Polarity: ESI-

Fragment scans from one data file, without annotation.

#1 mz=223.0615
mz = [101.0407, 116.1460, 132.0072, 133.1686, 136.9846, 137.9675, 149.9924, 151.9506, 155.0835, 164.0273, 176.9447, 187.0262, 194.8751, 194.9476, 199.8686, 203.8712, 204.0940, 209.1447, 215.9496, 216.8564, 219.1900, 220.1282, 221.1702]
intensity = [73, 50, 46, 40, 79, 52, 56, 46, 55, 82, 64, 39, 100, 51, 37, 48, 40, 38, 56, 43, 60, 35, 45]

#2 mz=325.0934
mz = [117.0335, 119.0509, 121.0388, 145.0347, 153.8357, 159.0471, 161.0428, 163.0442, 165.1031, 179.0634]
intensity = [7, 100, 5, 12, 3, 7, 4, 12, 5, 5]

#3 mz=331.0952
mz = [119.0543, 124.0747, 136.0843, 158.0721, 170.0573, 172.0762, 172.1105, 185.0691, 199.0528, 200.1055, 213.0646, 216.0983, 227.0709, 243.1143]
intensity = [33, 54, 73, 43, 34, 56, 65, 57, 58, 54, 100, 63, 88, 64]

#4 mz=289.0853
mz = [116.0517, 125.0766, 130.0702, 142.0657, 143.0725]
intensity = [100, 10, 28, 57, 17]

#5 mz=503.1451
mz = [101.0231, 113.0229, 117.0363, 119.0480, 129.0194, 131.0511, 133.0627, 135.0112, 137.0264, 145.0292, 149.0484, 160.0650, 161.0392, 163.0632, 165.0426, 177.0400, 179.0394, 195.0493, 205.0624, 221.0781, 221.9775, 283.0709]
intensity = [9, 8, 9, 100, 7, 10, 5, 9, 3, 27, 60, 5, 7, 63, 19, 8, 4, 8, 4, 43, 3, 4]

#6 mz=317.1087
mz = [109.0309, 117.0323, 121.0337, 135.0396, 137.0272, 140.0148, 146.0674, 161.0218, 165.0236, 174.0981, 177.0254, 179.0411, 183.0479, 185.0641, 187.0423, 189.0511, 203.0749, 225.0529, 227.0287, 272.0480]
intensity = [21, 13, 35, 20, 100, 20, 9, 15, 48, 24, 16, 17, 11, 14, 17, 9, 17, 11, 10, 23]

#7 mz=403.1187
mz = [130.0287, 132.0475, 150.0417, 158.0231, 160.0466, 162.0277, 176.0310, 176.0738, 182.0506, 184.0751, 190.0556, 195.0831, 196.0750, 197.0630, 198.0403, 209.0837, 211.0506, 211.0964, 211.1400, 212.0605, 212.1044, 215.1255, 223.0908, 224.0969, 225.0728, 227.0868, 237.1032, 239.0447, 239.1202, 240.1050, 241.0972, 250.0723, 252.0575, 253.0623, 267.0733, 283.1149]
intensity = [16, 34, 9, 18, 14, 10, 7, 18, 7, 12, 15, 9, 23, 16, 7, 22, 18, 18, 11, 31, 9, 8, 89, 47, 24, 10, 11, 16, 42, 21, 8, 15, 7, 100, 18, 9]

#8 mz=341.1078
mz = [101.0252, 113.0203, 119.0552, 124.0223, 129.0243, 135.0444, 145.0264, 163.0398]
intensity = [8, 14, 100, 5, 4, 5, 6, 19]

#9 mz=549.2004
mz = [151.0057, 227.0348, 243.0293, 255.0313, 271.0252, 300.0282]
intensity = [5, 4, 15, 40, 100, 84]

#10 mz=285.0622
mz = [108.0250, 152.0264]
intensity = [100, 15]
